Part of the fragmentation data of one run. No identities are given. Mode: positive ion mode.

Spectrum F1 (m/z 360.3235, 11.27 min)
97.024:46
114.064:55
160.052:52
184.888:54
213.055:49
228.077:44
243.965:50
259.123:49
259.162:101
295.153:52
356.666:66
356.725:44
358.371:197
360.325:999

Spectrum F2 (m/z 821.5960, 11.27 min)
83.047:40
221.118:40
252.181:39
253.177:46
349.157:43
481.370:70
483.348:38
484.351:37
485.357:91
497.264:223
498.266:87
817.542:58
818.556:83
821.593:999

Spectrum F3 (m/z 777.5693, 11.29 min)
161.134:19
181.089:57
196.113:40
239.060:17
252.176:35
259.096:21
259.206:30
338.341:28
395.257:16
493.385:16
615.498:30
760.533:16
775.458:52
777.570:999

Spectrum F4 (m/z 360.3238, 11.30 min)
100.048:52
125.053:67
161.134:99
178.962:135
181.064:50
196.112:50
197.187:50
240.110:55
243.068:57
302.703:64
342.264:55
358.328:52
358.369:106
360.325:999

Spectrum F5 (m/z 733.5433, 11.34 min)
220.108:31
250.164:31
252.173:25
256.096:35
306.280:36
310.108:28
313.143:34
340.118:25
368.734:25
418.230:74
419.231:35
573.527:25
731.531:27
733.543:999

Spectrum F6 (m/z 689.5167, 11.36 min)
121.100:10
129.075:8
165.055:8
175.036:10
215.033:12
229.085:112
255.063:9
259.098:9
349.144:13
385.311:14
686.527:21
687.380:20
687.491:19
689.518:999

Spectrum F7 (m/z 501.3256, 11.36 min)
134.106:48
194.098:48
195.099:58
220.111:196
234.134:52
235.133:78
236.139:76
250.158:999
251.160:91
259.092:97
482.410:47
498.269:62
499.252:104
499.406:176

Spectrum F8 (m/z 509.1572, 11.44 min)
86.984:55
116.925:52
170.016:52
207.144:55
251.074:331
256.260:59
265.084:225
281.079:999
282.083:185
282.115:55
283.085:51
299.092:125
313.127:62
507.175:90

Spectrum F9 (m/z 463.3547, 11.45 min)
111.116:30
113.059:35
162.133:29
174.912:41
179.074:29
229.089:32
245.143:35
284.033:32
321.240:29
356.118:34
403.360:29
423.324:41
460.399:41
463.355:999

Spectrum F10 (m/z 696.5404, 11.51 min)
250.252:104
262.253:748
263.257:238
267.103:114
272.257:173
467.392:155
504.481:168
516.481:322
534.483:137
535.485:121
573.490:119
593.426:152
693.340:92
696.545:999

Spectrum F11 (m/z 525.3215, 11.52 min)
169.099:19
203.071:21
220.113:13
251.133:16
251.200:28
265.082:30
267.095:23
281.078:38
365.208:13
522.586:27
523.304:70
523.392:19
523.602:16
525.323:999

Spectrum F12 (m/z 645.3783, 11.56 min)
215.069:40
257.078:171
271.096:108
313.143:999
314.147:214
645.373:49

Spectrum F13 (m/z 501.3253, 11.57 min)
177.089:42
194.092:54
220.111:168
229.084:165
233.117:45
234.127:171
235.132:209
250.159:999
251.163:231
318.221:53
379.263:65
414.213:51
443.316:107
471.305:47

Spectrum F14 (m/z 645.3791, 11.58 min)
147.123:63
203.032:62
215.030:58
257.082:97
259.093:84
271.095:155
313.144:999
314.145:88
503.410:66
521.414:77
533.380:58
643.345:62
643.446:57
645.379:74

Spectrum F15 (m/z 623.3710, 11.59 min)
403.188:999
404.193:235
405.199:49
621.316:88
623.371:976

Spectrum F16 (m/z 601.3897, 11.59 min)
325.145:153
339.158:83
345.242:56
353.208:47
381.205:999
382.209:266
383.209:44
440.243:43
599.465:70
601.389:414

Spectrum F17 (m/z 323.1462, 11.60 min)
183.079:214
213.054:241
217.045:166
227.070:200
239.066:338
241.050:233
253.087:215
255.066:200
271.096:263
281.079:279
285.113:252
297.112:503
311.128:145
323.146:999

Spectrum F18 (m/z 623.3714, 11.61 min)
182.893:49
196.113:45
233.190:58
234.114:60
403.188:999
404.191:276
405.201:70
418.168:52
581.327:50
621.304:168
621.351:71
621.425:51
621.458:52
623.374:584

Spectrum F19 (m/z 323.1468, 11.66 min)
155.082:217
199.039:214
211.077:277
213.058:284
227.070:381
239.066:233
241.048:608
253.082:343
255.056:441
271.096:230
281.082:885
285.118:419
297.111:637
323.144:999

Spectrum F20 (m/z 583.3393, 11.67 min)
265.084:189
266.084:26
323.145:22
327.163:18
494.249:28
495.205:15
495.252:28
496.251:15
497.246:19
512.254:91
513.258:133
514.275:42
581.327:274
583.339:999

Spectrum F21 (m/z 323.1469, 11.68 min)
155.086:270
183.077:229
213.054:446
238.068:143
239.074:355
241.051:289
255.063:327
271.095:267
281.076:854
294.078:145
297.112:548
299.085:253
321.139:289
323.146:999

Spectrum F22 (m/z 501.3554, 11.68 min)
142.994:114
194.093:201
229.090:283
243.101:254
252.175:731
253.185:123
259.100:266
330.233:111
375.301:109
375.319:143
388.203:121
437.087:116
499.283:423
501.360:999

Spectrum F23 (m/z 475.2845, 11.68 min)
123.045:83
215.031:62
215.073:90
229.083:69
245.079:71
251.076:72
257.078:259
259.096:49
271.096:132
313.142:999
314.146:244
473.249:58
473.376:75
475.288:107

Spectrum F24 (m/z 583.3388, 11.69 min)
151.073:9
265.083:160
266.086:25
327.154:37
494.239:17
495.244:20
497.236:13
512.254:37
513.263:69
514.271:28
580.416:10
581.324:145
581.396:13
583.340:999

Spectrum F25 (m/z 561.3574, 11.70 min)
166.047:82
203.030:171
264.080:86
279.101:525
305.115:309
306.125:83
333.108:216
334.121:127
335.127:99
345.146:80
543.351:999
544.342:507
559.399:202
559.522:223

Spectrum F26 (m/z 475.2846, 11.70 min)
216.074:45
229.083:58
245.081:55
257.079:156
271.098:43
313.142:999
314.147:296
315.150:44
475.282:41

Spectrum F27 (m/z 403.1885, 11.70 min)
123.038:157
123.116:235
175.070:148
183.027:145
289.149:125
334.123:430
335.129:970
336.127:196
360.314:132
378.714:173
394.278:132
401.176:280
401.223:122
403.191:999

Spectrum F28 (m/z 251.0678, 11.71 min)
130.107:122
159.973:133
172.112:99
181.087:224
182.090:106
183.079:118
195.059:152
195.093:95
219.105:110
220.115:72
234.128:99
235.128:106
239.021:91
251.069:999

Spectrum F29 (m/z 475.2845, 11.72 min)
215.072:52
217.047:46
251.067:90
257.081:262
271.098:92
313.144:999
314.144:186
475.280:58

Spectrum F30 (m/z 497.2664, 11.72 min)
136.053:120
193.107:109
195.099:264
205.118:150
239.086:109
248.056:117
259.102:142
284.817:112
325.076:128
335.128:999
336.124:188
359.152:109
427.319:112
495.333:152

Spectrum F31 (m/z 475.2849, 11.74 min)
111.004:90
137.057:113
139.033:96
153.093:87
215.034:160
215.070:85
230.105:90
251.066:391
257.082:233
271.100:217
313.143:999
314.144:302
473.189:80
473.371:90

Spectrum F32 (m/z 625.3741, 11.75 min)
83.089:11
171.046:12
254.107:12
259.096:16
281.114:14
403.189:22
497.422:99
498.426:12
622.036:33
622.324:14
622.367:12
623.306:28
623.355:62
625.374:999

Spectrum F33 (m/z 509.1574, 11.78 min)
181.083:116
184.058:101
239.084:104
250.263:119
251.065:318
271.113:101
281.081:999
282.077:220
299.083:129
340.047:116
414.217:119
504.357:106
507.181:285
507.394:194

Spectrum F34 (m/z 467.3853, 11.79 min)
81.068:137
123.040:223
133.102:137
189.058:126
205.125:182
209.083:472
218.990:182
219.178:163
237.112:141
247.089:178
295.108:156
465.240:382
465.378:360
467.391:999

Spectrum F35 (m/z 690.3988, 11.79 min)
99.042:103
134.060:999
135.121:130
187.077:108
211.095:187
218.118:402
229.085:152
231.093:106
243.993:106
316.170:142
588.139:113
609.522:108
687.488:155
690.399:530

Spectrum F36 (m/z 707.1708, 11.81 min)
101.069:73
123.118:75
227.069:70
237.113:94
276.271:133
277.265:68
299.061:69
351.118:173
352.125:73
477.368:70
704.404:83
705.397:144
705.479:67
707.170:999

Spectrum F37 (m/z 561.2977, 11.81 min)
107.083:137
197.079:104
198.125:76
329.243:79
339.171:110
381.207:350
403.190:999
404.188:139
407.080:82
558.401:171
559.132:265
559.426:163
559.519:130
561.294:818

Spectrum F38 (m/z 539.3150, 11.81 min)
201.060:149
215.037:135
257.080:316
272.053:129
281.080:999
282.278:182
313.139:580
325.143:212
339.154:119
381.210:466
382.215:134
475.284:155
537.316:812
539.319:642

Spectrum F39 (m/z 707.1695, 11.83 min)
144.055:120
184.074:129
276.265:382
351.121:178
351.216:167
374.323:139
530.493:174
577.525:452
578.519:206
703.541:133
705.380:124
705.428:129
705.566:154
707.172:999

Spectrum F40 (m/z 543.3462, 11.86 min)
203.033:86
215.034:149
215.068:98
239.071:68
257.081:999
258.083:182
273.111:60
281.077:86
313.144:660
314.147:170
315.153:88
475.282:363
476.288:160
477.290:74

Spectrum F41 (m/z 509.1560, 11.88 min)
229.083:113
249.103:123
251.069:676
252.067:231
256.260:119
269.075:252
281.080:999
282.082:231
299.089:186
313.141:151
506.393:141
507.189:115
507.272:209
507.389:172

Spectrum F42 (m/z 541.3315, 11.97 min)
161.132:75
203.032:69
215.030:86
215.072:53
257.081:121
258.091:50
271.095:165
281.078:254
297.111:161
313.143:999
314.144:144
381.207:279
382.220:97
541.338:152

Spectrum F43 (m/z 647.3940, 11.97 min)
203.036:40
215.036:49
229.050:57
243.102:49
257.080:248
271.096:118
313.143:999
314.147:289
645.471:61
647.396:115

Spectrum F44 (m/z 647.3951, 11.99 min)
97.064:82
97.101:71
201.053:66
213.053:50
215.036:82
215.067:129
257.080:140
313.144:999
314.144:203
523.434:54
644.481:55
645.307:108
645.494:125
647.391:126

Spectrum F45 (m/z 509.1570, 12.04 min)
197.089:91
243.185:77
251.066:385
252.069:123
256.264:343
257.261:107
281.076:999
282.076:123
283.264:257
299.093:146
313.155:102
390.813:102
507.177:178
507.229:116

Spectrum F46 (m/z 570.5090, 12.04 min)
81.029:218
123.079:231
125.055:303
135.102:214
203.183:340
243.172:739
262.253:208
345.236:518
346.257:214
552.501:682
553.493:435
553.534:293
567.904:231
570.513:999

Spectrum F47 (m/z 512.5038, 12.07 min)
81.029:141
123.040:215
229.052:89
237.111:122
251.068:215
256.264:999
257.267:135
259.097:156
281.078:361
283.263:580
284.265:289
375.251:873
376.247:234
512.508:930

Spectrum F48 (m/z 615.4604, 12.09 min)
123.040:47
335.259:55
363.252:999
364.257:132
613.317:52
613.473:101
615.466:471

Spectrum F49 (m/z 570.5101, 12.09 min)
81.032:100
123.043:96
243.168:76
262.254:288
263.254:75
272.259:93
280.266:221
298.273:187
327.161:74
344.277:84
345.238:193
552.505:999
553.507:273
570.512:811

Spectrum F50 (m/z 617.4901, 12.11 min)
123.041:56
166.054:56
296.157:67
363.252:298
364.257:134
436.288:209
437.286:56
472.010:53
533.427:52
615.339:142
615.405:95
615.466:306
615.583:110
617.490:999

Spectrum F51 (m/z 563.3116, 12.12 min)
83.083:40
106.081:50
184.891:42
310.306:44
334.116:65
335.126:61
336.118:61
403.187:486
404.191:230
405.195:66
560.522:81
561.236:46
561.485:56
563.312:999

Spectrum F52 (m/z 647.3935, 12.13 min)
137.057:205
257.079:885
258.084:430
259.090:239
267.119:252
310.102:242
313.146:999
314.148:400
323.132:232
338.096:215
523.438:219
645.324:252
645.498:239
647.394:373

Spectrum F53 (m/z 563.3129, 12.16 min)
319.094:61
320.093:28
334.116:306
335.121:247
336.128:63
403.189:696
404.190:201
405.191:45
463.360:39
560.489:50
561.448:44
563.313:999

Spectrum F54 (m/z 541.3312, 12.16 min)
215.068:48
229.049:51
257.080:307
259.096:85
271.097:181
281.080:211
283.277:62
297.112:120
313.145:999
314.147:153
381.205:468
382.210:128
539.309:144
541.328:231

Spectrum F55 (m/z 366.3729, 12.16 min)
83.086:84
97.099:128
111.116:133
123.041:92
123.116:87
124.051:89
152.989:72
163.145:80
181.194:73
230.981:65
263.234:85
277.101:72
349.349:149
366.374:999

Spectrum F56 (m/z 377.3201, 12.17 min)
85.063:169
131.047:169
131.086:158
193.916:169
203.036:242
209.076:169
229.050:242
229.093:161
229.101:207
250.174:177
257.081:492
313.142:999
375.098:158
377.322:784

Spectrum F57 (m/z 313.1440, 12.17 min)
137.058:149
200.046:146
204.910:125
215.035:244
229.082:146
237.112:167
243.068:311
245.073:154
257.080:999
258.085:266
259.092:125
311.128:348
311.148:454
313.145:819

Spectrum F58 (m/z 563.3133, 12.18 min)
282.276:29
334.115:194
335.126:123
403.187:636
404.191:155
405.197:36
560.520:33
561.398:52
563.315:999

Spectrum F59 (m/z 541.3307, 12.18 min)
161.130:142
271.099:87
281.079:791
282.081:90
299.090:94
313.144:999
314.143:113
325.141:157
381.206:733
382.212:295
383.214:86
539.271:128
539.317:179
541.331:413

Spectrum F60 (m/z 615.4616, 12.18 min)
166.052:40
197.079:79
345.239:148
363.251:999
364.252:208
613.465:66
613.522:60
615.465:527

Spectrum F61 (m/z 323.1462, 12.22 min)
123.040:126
165.067:109
185.057:220
203.036:107
211.075:116
227.068:98
239.073:186
241.050:358
271.103:126
281.076:339
282.081:107
297.110:193
299.088:95
323.147:999

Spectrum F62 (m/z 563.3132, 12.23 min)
403.188:324
404.192:95
563.314:999

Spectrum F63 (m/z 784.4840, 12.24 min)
181.089:68
196.111:207
250.160:117
252.175:999
253.178:205
499.310:178
500.315:71
501.322:125
502.328:67

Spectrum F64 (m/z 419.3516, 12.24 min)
141.055:43
153.054:999
154.055:110
419.355:736

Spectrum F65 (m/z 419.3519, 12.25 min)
125.055:55
153.055:999
154.054:95
155.055:40
417.217:43
417.326:45
419.354:557

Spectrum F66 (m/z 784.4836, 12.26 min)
168.081:48
181.087:85
196.110:145
250.158:110
252.174:999
253.178:139
499.312:123
500.318:75
501.329:116
502.324:53
781.375:42

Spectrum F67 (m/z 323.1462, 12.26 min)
203.033:190
211.074:171
239.068:260
241.048:396
253.083:189
255.064:466
281.082:585
282.087:177
294.077:144
296.142:161
297.113:210
311.122:141
321.163:128
323.146:999

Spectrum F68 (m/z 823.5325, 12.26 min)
181.085:122
217.124:151
250.163:212
443.256:122
519.291:221
563.309:167
607.249:106
819.543:135
819.580:219
820.526:120
820.602:174
821.501:171
821.607:271
823.537:999

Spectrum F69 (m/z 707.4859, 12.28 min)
85.102:55
115.055:45
123.042:62
215.031:42
231.095:45
247.176:46
250.157:50
295.142:53
338.309:43
403.214:44
517.269:48
578.526:44
705.565:51
707.485:999

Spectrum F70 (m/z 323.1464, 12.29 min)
185.060:89
211.076:92
213.053:159
229.045:91
239.067:321
241.048:412
243.059:112
255.061:210
271.096:177
281.078:217
285.115:130
294.075:91
297.110:237
323.147:999

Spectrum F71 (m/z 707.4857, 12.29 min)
81.036:47
123.041:99
123.078:51
259.211:67
311.146:57
313.139:68
335.120:50
336.133:47
480.235:58
577.521:50
578.523:123
705.362:52
705.501:85
707.487:999

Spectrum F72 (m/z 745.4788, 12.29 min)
109.101:104
123.041:154
148.997:406
252.179:116
308.296:146
349.275:113
467.249:110
620.475:189
621.471:109
743.032:132
743.377:132
743.456:234
743.505:99
745.480:999

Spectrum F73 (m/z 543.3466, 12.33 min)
203.066:97
245.074:84
257.079:208
271.098:163
297.116:231
313.143:999
314.149:236
381.205:210
382.205:97
419.221:208
540.317:477
540.536:131
541.322:291
543.347:898

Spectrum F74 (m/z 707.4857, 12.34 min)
107.970:13
184.074:12
213.004:12
334.105:11
373.234:13
374.237:12
375.246:16
382.298:11
578.544:20
579.532:15
704.469:13
704.549:15
705.359:22
707.487:999

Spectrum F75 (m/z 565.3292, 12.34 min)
283.282:48
296.336:40
310.310:82
334.121:61
335.124:61
403.187:999
404.195:163
563.314:799
565.330:206

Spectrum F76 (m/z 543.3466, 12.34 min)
123.115:71
259.099:77
281.082:89
282.082:68
313.142:190
325.139:105
339.162:111
381.206:999
382.212:248
419.216:71
540.328:107
540.537:117
541.331:524
541.448:119

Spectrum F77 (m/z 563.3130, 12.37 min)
403.188:932
404.193:290
405.197:39
563.313:999

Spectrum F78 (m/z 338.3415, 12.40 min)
83.086:119
86.061:64
97.063:71
97.101:108
111.118:85
137.051:89
142.122:157
167.144:62
193.196:64
217.910:64
286.098:72
303.309:98
336.219:64
338.344:999

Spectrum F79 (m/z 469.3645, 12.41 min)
121.062:72
123.040:121
148.111:78
187.038:89
189.062:97
201.169:72
229.082:101
237.109:77
263.130:143
305.020:78
467.224:95
467.262:102
467.359:85
469.366:999

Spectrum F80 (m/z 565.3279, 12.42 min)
123.038:183
133.099:137
229.083:137
243.097:137
281.295:170
282.278:137
310.315:197
323.148:156
325.172:135
334.121:536
335.221:159
403.186:469
563.306:999
563.415:296

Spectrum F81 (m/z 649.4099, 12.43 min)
123.042:114
243.100:80
257.078:133
267.134:58
272.100:70
308.254:70
313.143:999
314.147:193
327.150:67
520.406:60
635.504:101
647.266:56
647.330:92
649.407:90

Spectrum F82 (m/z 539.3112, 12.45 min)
123.044:145
235.131:85
281.079:490
282.279:278
283.095:94
313.145:157
375.248:209
381.207:313
403.186:350
404.194:157
537.269:108
537.398:86
537.549:127
539.311:999

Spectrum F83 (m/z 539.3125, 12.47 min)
237.107:149
281.079:831
282.081:173
282.277:274
299.313:90
325.144:100
375.251:181
376.250:147
381.205:581
382.206:111
403.187:408
404.195:331
537.264:152
539.319:999

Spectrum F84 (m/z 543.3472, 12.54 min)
95.085:106
241.086:126
281.077:162
313.143:191
314.148:109
325.138:206
326.153:134
339.159:185
353.208:102
381.205:999
382.210:286
475.310:98
540.535:163
543.348:554

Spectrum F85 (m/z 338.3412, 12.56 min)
83.084:132
97.099:145
111.116:141
113.095:96
140.072:90
212.211:79
221.116:79
249.151:81
265.117:92
303.305:164
316.224:94
321.313:115
336.268:94
338.345:999

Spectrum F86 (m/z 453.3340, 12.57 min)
123.040:70
187.036:719
188.024:42
188.043:50
205.045:31
223.095:38
229.084:91
259.098:34
451.186:36
451.211:33
451.271:36
453.332:999

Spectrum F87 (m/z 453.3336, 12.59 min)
187.036:496
188.040:69
205.046:30
229.088:29
453.334:999

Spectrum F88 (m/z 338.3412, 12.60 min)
125.133:74
135.112:72
137.131:78
139.110:67
183.063:72
207.100:70
236.126:76
254.244:67
267.096:70
268.265:76
282.267:85
321.316:183
325.090:65
338.343:999

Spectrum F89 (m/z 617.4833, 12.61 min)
195.102:41
293.213:55
347.254:56
354.124:47
365.267:410
366.267:96
405.183:50
447.213:57
495.402:102
561.291:47
615.296:74
615.484:85
615.581:180
617.486:999

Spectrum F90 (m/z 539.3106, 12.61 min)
229.088:81
281.079:448
282.085:90
282.277:115
297.113:86
299.089:87
313.141:117
325.142:79
381.208:999
382.211:168
537.268:86
537.299:88
537.530:237
539.313:956

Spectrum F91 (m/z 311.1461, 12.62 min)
155.083:223
181.083:316
200.047:386
215.031:307
228.043:651
236.002:190
243.067:195
257.078:390
258.085:270
271.091:293
281.120:223
309.129:218
309.176:404
311.148:999

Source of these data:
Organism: Citrus sinensis
Instrument: maXis 4G
Preparation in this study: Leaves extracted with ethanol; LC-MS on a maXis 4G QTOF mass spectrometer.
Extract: ethanol
Method: maXis 4G LC-MS
Material: leaf
Project: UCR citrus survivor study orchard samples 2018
